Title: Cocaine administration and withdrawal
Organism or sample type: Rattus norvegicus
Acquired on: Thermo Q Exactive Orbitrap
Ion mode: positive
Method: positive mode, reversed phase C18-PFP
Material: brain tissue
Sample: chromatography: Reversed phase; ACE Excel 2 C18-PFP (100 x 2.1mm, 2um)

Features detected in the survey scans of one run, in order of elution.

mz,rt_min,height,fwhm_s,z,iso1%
995.4,3.23,6.3e4,3,-,-
750.3,3.23,3.6e4,3,1,64
550.3,3.23,2.6e4,3,-,-
894.0,3.23,2.6e4,6,-,-
753.1,3.24,1.0e5,2,-,-
861.0,3.24,4.8e4,3,-,-
177.1,3.24,4.8e4,10,-,-
162.1,3.24,4.0e4,19,-,-
622.8,3.24,3.7e4,4,-,-
860.5,3.25,7.7e4,4,-,-
194.1,3.25,7.4e4,5,-,-
688.7,3.25,6.5e4,3,-,-
683.0,3.25,4.1e4,3,-,-
840.5,3.25,3.7e4,2,-,-
328.3,3.25,3.5e4,3,-,-
299.1,3.25,3.1e4,3,-,-
903.1,3.26,7.6e4,2,1,31
731.1,3.26,6.4e4,4,-,-
901.1,3.26,9.4e4,2,-,-
248.1,3.26,6.2e4,3,-,-
212.9,3.26,5.3e4,13,-,-
207.0,3.26,3.6e4,10,-,-
759.5,3.26,3.3e4,2,-,-
872.3,3.26,3.0e4,5,-,-
247.3,3.26,2.8e4,3,-,-
743.8,3.27,7.7e4,2,-,-
569.5,3.27,3.3e4,2,-,-
798.0,3.28,6.3e4,2,-,-
638.5,3.28,4.9e4,4,-,-
752.8,3.28,1.0e5,6,-,-
462.4,3.28,5.0e4,2,-,-
262.1,3.28,4.6e4,3,-,-
918.2,3.28,4.4e4,3,-,-
798.6,3.28,4.1e4,3,-,-
463.4,3.28,3.6e4,2,1,37
879.9,3.28,2.9e4,3,-,-
753.6,3.29,1.1e5,3,-,-
209.1,3.29,3.8e4,25,-,-
769.7,3.29,3.2e4,4,-,-
831.6,3.29,2.7e4,3,-,-
94.4,3.29,2.7e4,4,-,-
769.1,3.30,6.5e4,3,1,38
173.1,3.30,5.5e4,26,-,-
913.8,3.30,5.2e4,2,-,-
783.0,3.30,8.4e4,2,1,28
782.3,3.30,8.0e4,3,-,-
794.5,3.30,5.3e4,2,-,-
301.0,3.30,4.1e4,2,-,-
934.1,3.30,3.1e4,2,1,52
635.9,3.31,4.4e4,2,-,-
214.0,3.32,9.0e4,5,-,-
924.6,3.32,7.0e4,3,1,38
92.5,3.32,3.2e4,11,-,-
197.0,3.33,1.0e5,5,-,-
702.6,3.33,4.6e4,3,-,-
350.2,3.33,4.2e4,2,-,-
707.3,3.33,4.0e4,5,-,-
280.1,3.33,3.4e4,3,-,-
187.0,3.33,7.5e4,20,-,-
707.5,3.33,3.4e4,3,-,-
802.1,3.33,3.1e4,3,-,-
682.4,3.33,2.7e4,3,-,-
948.3,3.34,5.4e4,2,-,-
838.7,3.34,5.3e4,3,1,65
645.1,3.34,5.1e4,3,-,-
175.1,3.34,4.1e4,19,-,-
841.7,3.34,4.0e4,2,-,-
329.3,3.34,3.0e4,7,-,-
804.1,3.34,2.7e4,3,-,-
896.0,3.35,7.7e4,2,1,50
839.2,3.35,5.1e4,4,-,-
656.1,3.35,3.1e4,2,-,-
841.0,3.35,2.7e4,2,-,-
760.6,3.35,1.0e5,3,1,41
837.3,3.35,5.0e4,3,-,-
124.2,3.35,3.1e4,14,-,-
756.7,3.35,3.1e4,2,-,-
760.0,3.36,9.6e4,2,-,-
837.8,3.36,3.5e4,5,-,-
128.2,3.36,2.8e4,32,-,-
790.9,3.36,2.7e4,5,1,51
184.2,3.37,1.1e5,2,-,-
292.2,3.37,4.2e4,3,-,-
613.4,3.37,3.4e4,3,-,-
176.1,3.37,3.0e4,20,-,-
958.8,3.37,2.7e4,4,-,-
882.0,3.38,3.8e4,3,-,-
847.5,3.38,2.6e4,3,-,-
244.2,3.38,4.0e4,3,-,-
982.9,3.38,3.1e4,3,-,-
898.2,3.38,2.7e4,2,-,-
952.5,3.39,3.0e4,2,-,-
247.2,3.40,6.9e4,3,-,-
372.2,3.40,5.5e4,2,-,-
221.0,3.40,5.3e4,3,-,-
355.2,3.40,3.7e4,3,-,-
209.2,3.40,3.1e4,3,-,-
725.3,3.40,3.0e4,2,-,-
740.0,3.40,2.8e4,6,-,-
263.9,3.40,5.0e4,3,-,-
923.0,3.40,2.8e4,4,-,-
983.8,3.40,2.7e4,3,-,-
469.4,3.41,1.2e5,1,-,-
725.8,3.41,4.6e4,2,-,-
582.2,3.41,3.3e4,2,-,-
870.4,3.42,7.1e4,4,-,-
208.2,3.42,4.6e4,5,-,-
95.1,3.42,4.8e4,3,-,-
258.2,3.42,2.9e4,3,-,-
881.1,3.42,2.9e4,3,-,-
880.0,3.42,2.7e4,2,-,-
289.0,3.43,3.7e4,6,-,-
748.8,3.43,3.5e4,3,-,-
321.1,3.43,3.5e4,3,1,36
891.3,3.43,3.4e4,4,-,-
297.0,3.43,3.4e4,5,-,-
166.2,3.44,9.9e4,3,-,-
448.0,3.44,5.7e4,2,-,-
704.6,3.44,5.1e4,3,1,40
885.9,3.44,3.0e4,2,-,-
396.3,3.44,2.8e4,3,-,-
657.7,3.45,1.1e5,2,1,42
449.8,3.45,7.7e4,3,-,-
335.3,3.45,5.8e4,2,-,-
760.5,3.45,4.4e4,2,-,-
242.0,3.45,4.4e4,4,-,-
424.2,3.45,4.3e4,4,-,-
758.8,3.45,4.0e4,3,-,-
882.4,3.45,3.9e4,7,-,-
427.2,3.45,3.8e4,3,-,-
853.0,3.45,3.8e4,3,-,-
647.3,3.45,3.7e4,3,-,-
905.6,3.45,3.6e4,3,-,-
609.0,3.45,3.3e4,2,-,-
299.0,3.45,3.2e4,7,-,-
896.0,3.45,3.1e4,3,-,-
819.0,3.45,2.9e4,5,-,-
426.2,3.45,2.9e4,3,-,-
735.5,3.45,2.9e4,4,-,-
860.5,3.45,2.8e4,8,-,-
602.9,3.45,1.0e5,3,-,-
766.3,3.45,9.3e4,3,-,-
920.1,3.45,7.7e4,3,-,-
632.4,3.45,7.4e4,3,1,45
312.0,3.45,7.2e4,3,-,-
316.0,3.45,5.3e4,3,-,-
436.9,3.45,4.5e4,3,1,34
784.9,3.45,4.4e4,3,-,-
773.2,3.45,4.3e4,3,-,-
330.0,3.45,4.1e4,8,-,-
313.0,3.45,4.1e4,5,-,-
746.9,3.45,3.9e4,4,-,-
793.6,3.45,3.9e4,3,1,53
450.7,3.45,3.8e4,3,-,-
725.6,3.45,3.4e4,4,-,-
601.0,3.45,3.3e4,2,-,-
824.1,3.45,3.3e4,3,-,-
317.0,3.45,3.2e4,3,-,-
691.4,3.45,3.1e4,3,-,-
745.8,3.45,3.1e4,4,-,-
296.1,3.45,2.9e4,4,-,-
914.8,3.45,2.8e4,6,-,-
692.3,3.45,2.7e4,6,-,-
417.2,3.45,2.7e4,3,1,44
732.9,3.45,2.7e4,3,-,-
875.9,3.45,2.6e4,3,-,-
270.1,3.46,9.4e4,3,1,32
606.9,3.46,9.0e4,2,1,54
776.3,3.46,8.7e4,3,-,-
136.3,3.46,8.5e4,3,-,-
603.9,3.46,8.4e4,3,-,-
376.3,3.46,7.9e4,3,-,-
315.0,3.46,7.8e4,5,-,-
134.4,3.46,7.4e4,3,-,-
764.9,3.46,7.2e4,2,-,-
605.9,3.46,6.7e4,3,-,-
298.0,3.46,6.6e4,4,-,-
795.7,3.46,5.8e4,1,-,-
785.7,3.46,5.8e4,2,1,58
330.9,3.46,5.7e4,3,-,-
579.1,3.46,5.4e4,2,-,-
683.3,3.46,5.3e4,3,-,-
133.2,3.46,5.1e4,98,-,-
775.4,3.46,4.4e4,3,-,-
771.9,3.46,4.4e4,3,-,-
844.1,3.46,4.2e4,3,-,-
332.1,3.46,4.0e4,3,-,-
759.6,3.46,3.9e4,4,-,-
241.0,3.46,3.5e4,3,-,-
318.2,3.46,3.2e4,4,-,-
915.8,3.46,3.2e4,4,1,65
953.0,3.46,3.1e4,5,-,-
682.0,3.46,3.1e4,3,-,-
743.6,3.46,3.0e4,2,-,-
693.9,3.46,3.0e4,3,-,-
988.0,3.46,2.7e4,5,-,-
564.2,3.46,2.7e4,3,-,-
445.9,3.47,9.8e4,4,-,-
179.3,3.47,9.3e4,3,-,-
447.0,3.47,8.0e4,4,-,-
250.0,3.47,7.9e4,3,-,-
796.5,3.47,7.5e4,3,1,37
593.0,3.47,7.4e4,2,-,-
604.7,3.47,7.2e4,3,-,-
202.1,3.47,6.9e4,6,-,-
919.0,3.47,6.1e4,3,1,79
885.0,3.47,6.0e4,3,-,-
255.2,3.47,5.7e4,3,-,-
776.6,3.47,5.4e4,3,1,55
425.2,3.47,5.2e4,3,-,-
684.2,3.47,5.1e4,3,-,-
883.2,3.47,5.0e4,4,-,-
434.6,3.47,4.7e4,2,-,-
755.2,3.47,4.2e4,4,-,-
580.1,3.47,4.2e4,2,-,-
825.4,3.47,4.1e4,4,-,-
415.2,3.47,4.1e4,3,-,-
215.1,3.47,3.8e4,9,-,-
592.0,3.47,3.7e4,4,-,-
601.8,3.47,3.6e4,3,-,-
744.8,3.47,3.5e4,2,-,-
565.2,3.47,3.2e4,2,-,-
930.3,3.47,2.9e4,3,-,-
828.2,3.47,2.8e4,3,-,-
430.1,3.47,2.8e4,4,-,-
249.3,3.47,2.7e4,5,-,-
238.1,3.47,8.1e4,2,-,-
921.0,3.47,6.5e4,2,1,40
423.2,3.47,4.4e4,4,-,-
445.0,3.47,4.4e4,4,-,-
845.5,3.47,3.8e4,2,1,55
896.7,3.47,3.5e4,8,-,-
733.8,3.47,3.2e4,4,-,-
314.2,3.47,3.1e4,8,-,-
656.7,3.47,2.9e4,3,-,-
822.6,3.47,2.9e4,2,-,-
256.1,3.47,2.8e4,3,-,-
117.2,3.48,4.9e4,5,-,-
588.6,3.48,4.8e4,3,-,-
289.1,3.48,4.1e4,5,-,-
329.2,3.49,3.3e4,4,-,-
394.5,3.49,2.9e4,3,-,-
214.0,3.49,7.8e4,3,-,-
850.9,3.49,3.8e4,6,-,-
859.5,3.49,3.7e4,2,-,-
851.5,3.49,3.4e4,5,-,-
140.2,3.49,3.1e4,3,-,-
350.2,3.49,2.8e4,3,-,-
260.2,3.50,3.8e4,3,-,-
188.1,3.50,3.7e4,18,-,-
686.0,3.50,3.0e4,7,-,-
92.5,3.50,2.8e4,3,-,-
895.6,3.51,4.4e4,3,-,-
817.7,3.51,4.0e4,2,-,-
348.7,3.51,8.7e4,2,-,-
696.3,3.51,8.5e4,2,1,40
390.3,3.51,8.0e4,2,1,34
357.9,3.51,7.0e4,3,1,19
340.3,3.51,4.9e4,3,-,-
359.7,3.51,4.9e4,3,-,-
226.1,3.51,2.8e4,7,-,-
947.6,3.51,2.8e4,3,-,-
474.3,3.51,2.6e4,3,-,-
388.4,3.52,2.8e4,2,-,-
218.1,3.53,6.3e4,5,-,-
902.5,3.53,4.1e4,2,-,-
824.6,3.53,3.7e4,4,-,-
208.2,3.54,4.4e4,5,-,-
416.3,3.54,4.3e4,3,-,-
399.3,3.54,3.4e4,2,-,-
971.0,3.55,3.2e4,3,1,76
344.2,3.55,3.0e4,3,-,-
842.1,3.55,2.7e4,4,1,61
343.2,3.56,6.9e4,3,-,-
306.2,3.56,5.8e4,3,1,28
346.2,3.56,3.3e4,3,-,-
468.2,3.56,2.7e4,2,-,-
290.1,3.56,2.8e4,4,-,-
224.1,3.57,3.9e4,11,-,-
829.3,3.57,3.6e4,2,1,61
832.2,3.57,2.7e4,4,-,-
828.8,3.58,1.2e5,3,-,-
370.6,3.58,4.6e4,4,-,-
868.7,3.58,3.3e4,2,-,-
920.7,3.59,1.1e5,2,1,48
745.6,3.59,7.9e4,3,1,25
740.4,3.59,6.5e4,2,1,38
688.4,3.59,5.0e4,3,1,60
381.8,3.59,4.7e4,2,-,-
362.2,3.59,4.0e4,3,1,36
892.1,3.59,3.8e4,3,-,-
304.2,3.59,3.7e4,4,-,-
318.2,3.59,2.6e4,3,-,-
370.8,3.59,1.0e5,3,-,-
746.2,3.59,5.7e4,2,1,34
745.4,3.59,5.3e4,5,-,-
844.2,3.59,4.4e4,5,-,-
377.2,3.59,4.4e4,2,-,-
951.5,3.59,4.4e4,2,-,-
438.3,3.59,3.9e4,2,-,-
823.9,3.59,3.8e4,4,-,-
973.4,3.59,3.7e4,2,-,-
861.6,3.59,3.4e4,3,-,-
928.3,3.59,3.3e4,3,1,55
839.7,3.59,2.8e4,3,-,-
95.3,3.60,8.4e4,4,-,-
162.1,3.60,5.3e4,9,-,-
123.1,3.60,3.4e4,60,-,-
860.8,3.60,3.1e4,3,-,-
421.4,3.60,2.7e4,3,-,-
812.8,3.61,4.5e4,2,-,-
913.8,3.61,4.4e4,3,-,-
843.8,3.61,3.0e4,4,-,-
817.5,3.61,5.0e4,3,-,-
268.1,3.61,3.4e4,6,-,-
635.5,3.61,2.6e4,3,-,-
352.3,3.62,5.8e4,2,1,31
818.1,3.62,5.8e4,4,-,-
938.4,3.62,4.2e4,3,-,-
273.2,3.62,4.1e4,5,-,-
235.2,3.62,3.5e4,3,-,-
896.9,3.62,3.4e4,4,1,91
518.4,3.62,3.2e4,4,-,-
875.3,3.62,2.7e4,5,-,-
141.2,3.63,3.2e4,7,-,-
834.9,3.63,4.8e4,3,-,-
394.3,3.63,3.6e4,3,-,-
158.2,3.63,2.8e4,5,-,-
730.6,3.63,2.7e4,2,-,-
925.3,3.64,3.2e4,2,-,-
704.3,3.64,3.0e4,5,-,-
403.9,3.65,4.9e4,2,-,-
940.1,3.65,4.0e4,2,1,70
384.2,3.65,3.8e4,3,-,-
909.9,3.65,3.3e4,3,-,-
914.3,3.65,3.2e4,2,-,-
402.0,3.66,1.2e5,3,-,-
902.3,3.66,7.4e4,1,-,-
392.6,3.66,6.4e4,2,-,-
460.4,3.66,5.0e4,2,1,24
540.4,3.66,4.6e4,3,1,27
784.4,3.66,4.5e4,2,-,-
149.1,3.66,4.1e4,7,-,-
952.7,3.66,3.5e4,5,-,-
393.4,3.66,3.5e4,2,-,-
909.5,3.66,4.4e4,4,1,65
721.5,3.66,2.8e4,4,-,-
901.6,3.67,1.1e5,5,1,22
121.2,3.67,3.5e4,11,-,-
312.8,3.68,7.8e4,3,1,34
190.1,3.68,4.4e4,4,-,-
429.3,3.68,4.4e4,2,-,-
387.1,3.68,4.1e4,2,-,-
415.4,3.68,4.1e4,3,-,-
322.0,3.68,3.7e4,2,-,-
431.9,3.68,2.9e4,2,-,-
867.7,3.68,2.6e4,1,-,-
395.2,3.69,1.1e5,2,-,-
476.9,3.69,7.0e4,2,-,-
359.1,3.69,6.7e4,2,-,-
431.0,3.69,5.7e4,2,-,-
400.1,3.69,5.2e4,2,-,-
409.1,3.69,4.4e4,3,1,41
321.1,3.69,4.3e4,3,-,-
408.0,3.69,4.1e4,3,-,-
373.0,3.69,4.0e4,2,-,-
428.9,3.69,4.0e4,3,-,-
363.2,3.69,3.8e4,2,-,-
416.9,3.69,3.8e4,2,-,-
474.5,3.69,3.7e4,2,-,-
362.3,3.69,3.6e4,3,-,-
555.7,3.69,3.5e4,3,-,-
718.8,3.69,2.8e4,3,-,-
319.1,3.69,2.8e4,3,-,-
310.2,3.69,2.7e4,3,-,-
429.9,3.70,8.3e4,2,-,-
407.0,3.70,5.3e4,2,-,-
394.0,3.70,4.7e4,2,-,-
318.0,3.70,3.9e4,4,-,-
290.0,3.70,3.5e4,3,-,-
443.9,3.70,3.2e4,3,-,-
980.5,3.70,3.1e4,3,-,-
946.7,3.70,2.9e4,2,-,-
328.0,3.70,2.6e4,4,-,-
361.2,3.70,6.0e4,3,-,-
345.2,3.70,4.8e4,2,-,-
828.5,3.70,4.2e4,2,1,68
406.0,3.70,4.1e4,4,-,-
276.2,3.70,4.1e4,2,-,-
346.2,3.70,3.8e4,2,-,-
392.1,3.70,2.8e4,5,-,-
256.1,3.70,2.8e4,5,-,-
414.8,3.71,8.0e4,3,-,-
377.3,3.71,7.8e4,3,-,-
360.2,3.71,4.7e4,4,-,-
482.4,3.71,3.8e4,3,-,-
379.0,3.71,3.5e4,3,1,42
868.9,3.71,2.8e4,4,-,-
916.3,3.72,7.3e4,2,-,-
378.1,3.72,7.2e4,3,-,-
